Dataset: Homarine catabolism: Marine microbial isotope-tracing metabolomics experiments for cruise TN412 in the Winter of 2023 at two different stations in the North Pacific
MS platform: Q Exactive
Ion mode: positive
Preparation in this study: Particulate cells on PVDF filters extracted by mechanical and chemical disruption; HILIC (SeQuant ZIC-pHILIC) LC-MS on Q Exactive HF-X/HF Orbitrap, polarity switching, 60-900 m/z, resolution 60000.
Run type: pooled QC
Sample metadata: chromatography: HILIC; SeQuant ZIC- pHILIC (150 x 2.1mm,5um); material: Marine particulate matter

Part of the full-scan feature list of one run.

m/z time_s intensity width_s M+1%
124.087 6 1.1e6 3 -
97.077 6 7.8e5 3 -
102.055 6 6.1e5 4 -
101.071 6 5.7e5 3 -
103.087 6 3.2e5 5 -
95.061 6 3.1e5 4 -
61.040 6 2.8e5 5 -
111.092 7 1.4e7 4 6
115.123 7 1.1e7 4 -
113.108 7 9.7e6 6 5
88.076 7 5.5e6 6 4
139.123 7 4.9e6 4 7
96.081 7 2.8e6 5 3
132.102 7 1.9e6 4 -
112.076 7 1.7e6 4 -
464.883 7 1.6e6 13 -
157.134 7 1.5e6 4 -
100.113 7 1.4e6 4 -
87.092 7 1.3e6 4 -
98.097 7 1.3e6 4 -
114.092 7 1.3e6 10 -
130.086 7 1.2e6 6 -
70.066 7 1.1e6 7 -
116.107 7 1.1e6 5 -
102.128 7 9.2e5 6 -
140.107 7 8.0e5 4 -
158.165 7 7.4e5 5 -
90.092 7 7.0e5 6 -
173.129 7 6.3e5 4 -
184.181 7 5.4e5 4 -
141.139 7 4.8e5 4 -
236.072 7 4.6e5 4 -
167.154 7 4.2e5 4 -
171.186 7 4.0e5 4 -
592.829 7 3.7e5 14 -
86.061 7 3.5e5 12 -
94.066 7 3.4e5 6 -
530.829 7 3.2e5 12 -
125.108 7 2.9e5 4 -
212.212 7 2.8e5 4 -
403.877 7 2.7e5 10 -
601.847 7 2.6e5 6 -
136.062 7 2.6e5 4 -
128.144 7 2.5e5 7 -
128.954 8 1.0e8 27 1
234.918 8 2.0e7 18 2
74.097 8 1.6e7 10 5
274.910 8 1.3e7 14 2
62.982 8 1.2e7 34 -
168.946 8 1.1e7 24 -
72.081 8 6.6e6 8 3
340.882 8 5.0e6 15 3
318.900 8 3.8e6 14 -
296.918 8 3.2e6 19 -
380.875 8 2.2e6 14 -
380.900 8 1.8e6 14 -
402.883 8 1.8e6 13 -
526.884 8 1.7e6 14 -
319.895 8 1.6e6 9 -
446.846 8 1.4e6 14 -
548.866 8 1.3e6 9 -
252.928 8 1.3e6 13 -
118.065 8 1.2e6 25 -
253.924 8 1.1e6 11 -
486.865 8 1.1e6 11 -
424.864 8 1.1e6 11 -
143.154 8 1.1e6 5 -
212.936 8 1.1e6 25 -
208.939 8 8.7e5 17 -
570.847 8 8.1e5 11 -
632.848 8 8.0e5 13 33
716.830 8 7.2e5 13 28
358.919 8 7.0e5 16 -
610.866 8 6.5e5 14 29
359.888 8 6.4e5 9 -
486.839 8 6.3e5 14 -
102.092 8 5.5e5 39 -
552.811 8 5.5e5 14 -
654.830 8 5.3e5 8 26
694.848 8 5.3e5 12 23
800.812 8 4.6e5 9 -
425.859 8 4.3e5 9 -
365.103 8 4.2e5 4 -
508.847 8 4.1e5 11 -
410.161 8 3.9e5 5 -
369.135 8 3.5e5 7 -
527.879 8 2.7e5 9 -
465.879 8 2.5e5 8 -
465.852 8 2.5e5 6 -
159.149 8 2.4e5 5 -
324.077 9 9.1e5 14 -
284.197 9 5.6e5 34 -
309.041 9 5.5e5 54 -
738.811 9 3.1e5 9 26
676.811 9 3.0e5 9 -
442.901 9 2.9e5 11 -
367.094 10 4.9e5 23 -
358.893 10 3.5e5 10 -
778.830 10 2.6e5 13 -
339.264 11 3.6e5 53 -
64.017 16 1.5e6 30 -
83.061 16 1.1e6 11 -
341.104 27 1.9e6 80 -
72.081 29 1.0e6 7 -
297.050 30 5.2e5 81 -
83.061 31 1.4e6 14 -
296.046 33 1.2e7 82 -
269.035 33 1.4e6 82 -
294.952 33 2.6e5 83 -
72.081 37 7.5e5 33 -
92.037 40 9.2e5 102 -
88.076 57 5.4e5 21 -
64.017 58 6.2e5 5 -
64.017 64 5.6e5 29 4
88.076 73 4.1e5 105 -
568.297 77 8.9e5 12 25
96.089 77 3.9e5 68 -
243.183 78 1.0e6 18 31
460.271 81 2.5e5 32 34
432.238 84 1.1e6 21 26
104.071 84 3.4e5 56 -
320.171 85 1.2e6 19 -
514.286 85 3.5e5 21 -
404.207 86 5.8e5 22 27
387.180 87 5.1e5 21 23
316.212 88 3.3e5 19 19
87.092 92 1.1e6 4 -
111.092 92 6.7e5 4 -
64.017 92 4.9e5 22 -
101.071 92 3.3e5 4 -
97.077 92 2.4e5 4 -
259.148 94 2.8e5 16 22
350.217 95 4.8e5 11 18
274.274 96 1.9e6 27 17
266.160 96 1.4e6 9 11
249.133 96 1.1e6 9 12
294.191 96 3.6e5 8 13
287.149 96 2.8e5 9 20
496.276 97 6.0e5 13 29
99.045 97 5.9e5 10 -
473.199 97 3.1e5 14 24
163.133 98 1.1e6 9 9
468.244 98 9.2e5 12 22
217.107 98 2.9e5 11 -
98.985 99 2.6e5 7 -
198.185 102 8.3e5 18 -
196.170 102 3.1e5 15 14
171.149 103 3.0e5 18 -
91.055 103 2.4e5 229 -
99.092 106 3.2e5 6 -
290.269 107 8.4e5 23 20
338.181 108 3.6e6 8 16
366.213 108 3.3e5 8 25
343.137 108 2.9e5 8 17
388.254 108 2.9e5 14 20
284.171 110 7.1e5 9 11
267.144 111 5.6e5 8 11
344.228 111 4.7e5 11 15
218.212 114 2.7e5 19 -
87.092 115 3.8e5 4 -
64.017 115 3.2e5 8 -
300.202 116 5.4e5 9 -
283.175 116 2.7e5 9 18
188.958 118 1.1e6 7 -
397.912 118 1.1e6 6 5
190.957 118 1.0e6 7 -
147.931 118 3.6e5 7 -
149.931 118 3.4e5 7 -
96.090 118 3.4e5 11 -
226.180 121 1.5e6 9 14
256.176 121 4.3e5 7 12
244.191 122 1.1e6 9 13
239.149 122 9.7e5 7 11
289.249 122 7.5e5 9 17
100.076 122 7.4e5 6 7
157.084 125 2.6e5 7 -
152.128 125 2.4e5 7 -
114.092 127 6.0e6 7 8
64.017 127 3.6e5 23 -
72.081 127 2.9e5 12 -
133.086 128 7.1e5 5 7
89.060 128 4.2e5 6 -
195.123 129 2.6e7 6 9
212.149 129 4.4e6 6 10
240.181 129 2.1e6 6 12
217.105 129 1.2e6 6 9
177.112 129 5.5e5 6 -
130.086 129 2.5e5 7 -
118.065 129 1.1e6 112 -
302.196 130 3.1e6 10 17
92.037 131 8.8e5 28 -
102.092 133 3.8e5 124 -
233.150 135 4.1e5 7 12
202.180 136 1.3e7 8 12
227.175 136 1.3e6 7 15
126.055 136 5.7e5 5 -
356.192 137 3.3e5 5 18
110.060 137 2.9e5 6 -
151.097 138 3.8e6 4 5
168.123 138 1.6e6 4 8
